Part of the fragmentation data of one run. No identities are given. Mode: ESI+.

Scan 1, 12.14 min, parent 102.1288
strong (>30%): 60.0487 102.1301
medium (5-30%): 58.0692 60.0846 74.0996
weak (<5%): 57.0751 72.0829

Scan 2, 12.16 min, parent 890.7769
strong (>30%): 591.5328 603.5356
medium (5-30%): 577.5197 589.5204 590.5210 593.5458 605.5468 617.5469
weak (<5%): 88.1138 563.4950 575.5182 592.5309 855.7332 873.7847

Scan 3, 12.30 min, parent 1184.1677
strong (>30%): 882.8646 884.8827 1167.1373 1184.1570
medium (5-30%): 600.6090 812.7909 900.8973 901.9015 910.8995
weak (<5%): 798.7748 856.8447 886.9064 896.8747 900.9247

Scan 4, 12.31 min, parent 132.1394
strong (>30%): 86.0981 132.1389
medium (5-30%): 58.0692 100.1143
weak (<5%): 72.0834 74.0601 90.0919 90.1261 114.1295 115.1348

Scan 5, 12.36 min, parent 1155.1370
strong (>30%): 1155.1343
medium (5-30%): 870.8654 872.8804 898.8943
weak (<5%): 614.6206 616.6415 634.6496 652.6584 786.7690 814.8051 888.8860 890.8893 900.9082 916.9037

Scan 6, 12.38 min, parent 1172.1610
strong (>30%): 1155.1356
medium (5-30%): 870.8647 872.8790 898.8953
weak (<5%): 786.7679 890.8948 1172.1689

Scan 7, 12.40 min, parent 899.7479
strong (>30%): 599.5049 600.5062 601.5195 602.5230 882.7625
medium (5-30%): 578.5225 603.5330 604.5403
weak (<5%): 263.2368 576.5114 577.5189 626.5216 864.7548 881.7571

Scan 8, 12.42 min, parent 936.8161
strong (>30%): 936.8058
medium (5-30%): 854.7222
weak (<5%): 102.1292 578.5244 605.5416 607.5523 635.6080 636.6011 654.5469 732.4127 851.7015 851.7348 878.7195 919.7751

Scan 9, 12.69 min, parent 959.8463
strong (>30%): 102.1288 660.6012 877.7252
medium (5-30%): 100.1147 601.5151 602.5182 603.5220 604.5362 631.5746 632.5674 659.6028 661.6078 662.6149 942.8556

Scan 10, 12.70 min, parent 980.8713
strong (>30%): 980.8599
medium (5-30%): 681.5865 898.7360 963.7300
weak (<5%): 576.5069 577.5208 599.5071 603.5345 631.5571 638.4796 683.5931 895.7606 922.7483 963.8350

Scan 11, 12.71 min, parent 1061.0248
strong (>30%): 1061.0214
medium (5-30%): 577.5206 605.5518 759.7230 761.7393 787.7523
weak (<5%): 549.4879 591.5309 675.6306 689.6550 703.6572 773.7307 789.7728 815.7953

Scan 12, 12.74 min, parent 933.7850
strong (>30%): 933.7809
medium (5-30%): 603.5339 604.5358 605.5502 606.5500 632.5672 633.5792 634.5833 851.7129
weak (<5%): 102.1295 631.5639 635.5963 660.5984 916.8341

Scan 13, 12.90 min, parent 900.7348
strong (>30%): 601.5187 603.5339
medium (5-30%): 883.7729
weak (<5%): 599.5032 600.5059 602.5229 627.5336

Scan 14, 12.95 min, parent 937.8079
strong (>30%): 937.8123
medium (5-30%): 855.7389 879.7384
weak (<5%): 59.0636 577.5278 615.4942 852.6973 852.7249 877.6803 877.7233 893.7149

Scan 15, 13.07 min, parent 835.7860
strong (>30%): 535.4716 536.4749 537.4885 538.4899 550.4929 561.4886 562.4938 563.5082 564.5095 575.5020 576.5079 590.5240
medium (5-30%): 549.4909 578.5264

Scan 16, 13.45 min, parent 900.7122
strong (>30%): 601.5203 603.5351
medium (5-30%): 883.7755
weak (<5%): 599.5046 600.5087 602.5234 627.5353

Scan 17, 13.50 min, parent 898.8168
strong (>30%): 599.5036 601.5192 881.7588
medium (5-30%): 577.5184 603.5331
weak (<5%): 263.2374 339.2900 575.5055 625.5186 863.7479

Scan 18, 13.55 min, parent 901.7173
strong (>30%): 601.5192 602.5229 603.5339 604.5380
medium (5-30%): 884.7784 901.7228
weak (<5%): 599.5043 600.5065 628.5371 866.7651

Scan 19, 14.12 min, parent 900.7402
strong (>30%): 601.5184 603.5337
medium (5-30%): 883.7732
weak (<5%): 599.5024 602.5234 627.5341

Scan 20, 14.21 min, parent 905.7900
strong (>30%): 603.5340 604.5380 605.5482 606.5525
medium (5-30%): 577.5197 578.5222 623.5009 632.5706
weak (<5%): 601.5176 607.5613 608.5667 625.5182 631.5669 888.8083

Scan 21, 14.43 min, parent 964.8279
strong (>30%): 879.7403 882.7610 964.8361
medium (5-30%): 906.7585
weak (<5%): 881.7428 904.7028 920.7315

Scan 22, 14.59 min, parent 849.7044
strong (>30%): 549.4886 550.4922 575.5040 576.5078 578.5236
medium (5-30%): 551.5042 552.5073 577.5192 603.5359 604.5405 832.7410
weak (<5%): 548.4753

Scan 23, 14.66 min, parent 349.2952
strong (>30%): 207.1501 296.9164 314.9271 331.9522 349.2957
medium (5-30%): 88.1130 102.1296 123.0587 165.1022 254.9057 266.1976 266.2232 286.8941 332.0083

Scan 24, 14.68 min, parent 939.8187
strong (>30%): 881.7551 939.8153
medium (5-30%): 854.7214 879.7385
weak (<5%): 59.0637 572.4825 599.5054 617.5177 664.6358 857.7510 879.7722 895.7056 895.7525 936.8905

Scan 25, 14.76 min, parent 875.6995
strong (>30%): 575.5035 576.5078 577.5200 578.5236 601.5189 602.5236
medium (5-30%): 603.5356 604.5391 858.7626 875.7090
weak (<5%): 263.2381 840.7491

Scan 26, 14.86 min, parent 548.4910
strong (>30%): 149.0610 419.3556 475.4140
medium (5-30%): 88.1140 107.0512 163.1121 167.0703 531.4833
weak (<5%): 102.1318 219.1749 414.2651 489.2286 489.2614 531.4551

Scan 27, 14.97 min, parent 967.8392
strong (>30%): 882.7556 967.8520
medium (5-30%): 885.7803 907.7690 909.7839 923.7543

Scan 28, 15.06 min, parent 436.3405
strong (>30%): 149.0232 391.2815 436.3457
medium (5-30%): 88.1111 167.0360
weak (<5%): 376.0207

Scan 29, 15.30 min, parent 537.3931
strong (>30%): 537.3959
medium (5-30%): 281.0531 282.0513 504.1067 520.1439
weak (<5%): 147.0639 282.2865 326.9742 327.9780 342.0172 416.0389

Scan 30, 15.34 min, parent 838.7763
strong (>30%): 565.5175 838.7776
medium (5-30%): 88.1142 537.4890 551.5015 564.5059 579.5333 761.5000 773.5364
weak (<5%): 538.4946 539.4929 578.5200 791.5263 791.5537

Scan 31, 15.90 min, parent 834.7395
strong (>30%): 535.4708 537.4880 549.4847 561.4841 563.5029 575.5029 589.5226
medium (5-30%): 536.4804 537.5287 547.4888 561.5195 577.5165 747.4866 817.7297

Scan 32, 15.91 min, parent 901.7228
strong (>30%): 601.5181 602.5215 604.5369
medium (5-30%): 603.5355 884.7764
weak (<5%): 600.5074 866.7678

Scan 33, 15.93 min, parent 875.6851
strong (>30%): 575.5035 576.5078 577.5197 578.5213 601.5197 602.5234
medium (5-30%): 603.5347 604.5401 858.7631
weak (<5%): 263.2370 872.9720

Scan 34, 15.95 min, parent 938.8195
strong (>30%): 853.7244 938.8182
medium (5-30%): 856.7422 880.7505
weak (<5%): 575.4955 616.5042 626.5062 798.6014 878.7166 894.7084 921.7036 921.8018 935.6804

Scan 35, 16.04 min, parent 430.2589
strong (>30%): 88.1129 102.1283
medium (5-30%): 325.9483

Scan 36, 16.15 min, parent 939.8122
strong (>30%): 939.8175
medium (5-30%): 854.7291 879.7406 881.7536
weak (<5%): 59.0625 599.4849 617.5251 857.7340 857.7544 881.8184 895.7183 895.7542

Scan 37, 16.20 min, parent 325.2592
strong (>30%): 88.1130 264.9892 325.2623
medium (5-30%): 141.1000 222.9728 224.1072 265.0393 265.9866
weak (<5%): 127.0879 223.9752 238.1546 242.1941

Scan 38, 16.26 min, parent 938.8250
strong (>30%): 853.7226 938.8214
medium (5-30%): 856.7397 880.7405
weak (<5%): 59.0648 578.5223 590.4940 591.5349 616.5076 639.5195 656.5781 878.7228 894.7308 921.8154

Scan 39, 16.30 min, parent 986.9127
strong (>30%): 986.9063
medium (5-30%): 601.5187 603.5339 687.6301 904.7495
weak (<5%): 100.1140 102.1279 689.6395 689.6673 879.7497 880.7438 901.7157 933.6877 969.8884

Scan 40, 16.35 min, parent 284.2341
strong (>30%): 88.1137 284.2332
medium (5-30%): 114.9626 159.1482 163.9685 179.9935 183.1531 201.1597 224.0265 239.1478 249.1867 267.1405 267.1636 267.1929

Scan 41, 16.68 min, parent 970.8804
strong (>30%): 970.8776
medium (5-30%): 88.1136 845.5478
weak (<5%): 601.5117 621.2871 791.5470 827.7104 863.5220 885.7765 887.6243 905.6373 910.7801 935.6876 953.8129

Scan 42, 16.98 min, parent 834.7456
strong (>30%): 834.7551
medium (5-30%): 535.4729 537.4862 549.4919 561.4872 563.5060 575.5060 577.5207
weak (<5%): 88.1120 547.4623 563.5461 589.5204 603.5308 774.5043

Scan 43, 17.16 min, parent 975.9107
strong (>30%): 975.9131
medium (5-30%): 88.1135 907.7877 915.7348
weak (<5%): 577.5140 603.5255 604.5436 615.4927 855.7654 893.6957 893.7321 906.7786 909.7960 931.7818

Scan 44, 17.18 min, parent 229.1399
strong (>30%): 127.9567 169.9638 170.9663 186.9892 187.9963 229.1364
medium (5-30%): 112.9684 128.9606 145.9696 168.9294 168.9902 169.0890 200.9411 211.1285

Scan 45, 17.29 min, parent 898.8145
strong (>30%): 599.5040 601.5189 881.7596
medium (5-30%): 577.5200 603.5344
weak (<5%): 263.2373 339.2895 575.5049 600.5107 625.5204 863.7469

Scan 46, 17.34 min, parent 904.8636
strong (>30%): 603.5341 605.5486
medium (5-30%): 577.5193 604.5373 631.5659
weak (<5%): 602.5234 606.5550 607.5612 887.8000

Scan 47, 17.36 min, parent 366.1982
strong (>30%): 88.1142 279.0935
medium (5-30%): 201.0475 262.0011 314.9306 366.1996
weak (<5%): 254.9042 263.0188 282.1816 296.9126 305.9142 306.9310 348.9773 349.1682

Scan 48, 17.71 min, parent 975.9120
strong (>30%): 975.9064
medium (5-30%): 88.1130 893.7505 907.7625
weak (<5%): 89.1168 116.1426 604.5444 676.6479 853.7409 893.6755 907.7924 957.7922

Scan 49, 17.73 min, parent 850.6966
strong (>30%): 551.5042 577.5183
medium (5-30%): 549.4864 550.4931 576.5074 605.5497 850.7025
weak (<5%): 552.5033 575.5045 578.5226 579.5299 605.5303 815.6737

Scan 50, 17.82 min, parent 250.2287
strong (>30%): 124.0900 166.1321 208.1825 250.2271
medium (5-30%): 59.0624 125.0747 127.0850 164.9230 167.1563
weak (<5%): 59.0678 86.0935 123.0804

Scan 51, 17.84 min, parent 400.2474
strong (>30%): 88.1140
medium (5-30%): 74.0987 74.1087 278.8469
weak (<5%): 341.0979

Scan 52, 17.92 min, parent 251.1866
strong (>30%): 149.0249
medium (5-30%): 93.0386 121.0299 166.1324 167.1416 177.0560 233.1181 251.1862
weak (<5%): 125.0906 128.9556 205.1220 208.1785 209.1814 214.9527

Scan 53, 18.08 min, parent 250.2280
strong (>30%): 124.0863 166.1331 208.1810 250.2271
weak (<5%): 58.0704 167.1573 208.1429 209.0755 232.0998

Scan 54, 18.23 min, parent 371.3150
strong (>30%): 59.0649 129.0574 311.0913
medium (5-30%): 207.0082 250.8662 266.9567 311.0253 311.0427
weak (<5%): 162.9237

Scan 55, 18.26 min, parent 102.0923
strong (>30%): 60.0480 102.0928
medium (5-30%): 58.0690 60.0843 74.0991

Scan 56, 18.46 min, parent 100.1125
strong (>30%): 55.0580 83.0879 100.1146
medium (5-30%): 59.0650
weak (<5%): 53.0384 53.0503 54.8949 58.0676

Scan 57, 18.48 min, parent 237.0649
strong (>30%): 98.9757 158.9939 159.0336
medium (5-30%): 54.9917 177.0092 219.0403 219.0597
weak (<5%): 219.0236

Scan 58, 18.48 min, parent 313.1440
strong (>30%): 91.0561 149.0252 205.0892 313.1426
medium (5-30%): 250.9523
weak (<5%): 179.1098 239.0648 239.0785

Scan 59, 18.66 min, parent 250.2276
strong (>30%): 124.0876 166.1331 208.1808 250.2283
weak (<5%): 100.1185 107.0649 108.0857 123.0752 125.1098 145.0571 164.1223 191.1542 208.1482 233.1334

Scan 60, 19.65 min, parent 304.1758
strong (>30%): 113.0599 262.9797 304.1760
medium (5-30%): 69.0386 98.9765 199.1683 199.9044 243.8838 244.0260 287.1449
weak (<5%): 159.0308

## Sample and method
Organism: Homo sapiens
Method: positive ion mode
Treatment: vehicle control (untreated)
Material: white adipose tissue
Data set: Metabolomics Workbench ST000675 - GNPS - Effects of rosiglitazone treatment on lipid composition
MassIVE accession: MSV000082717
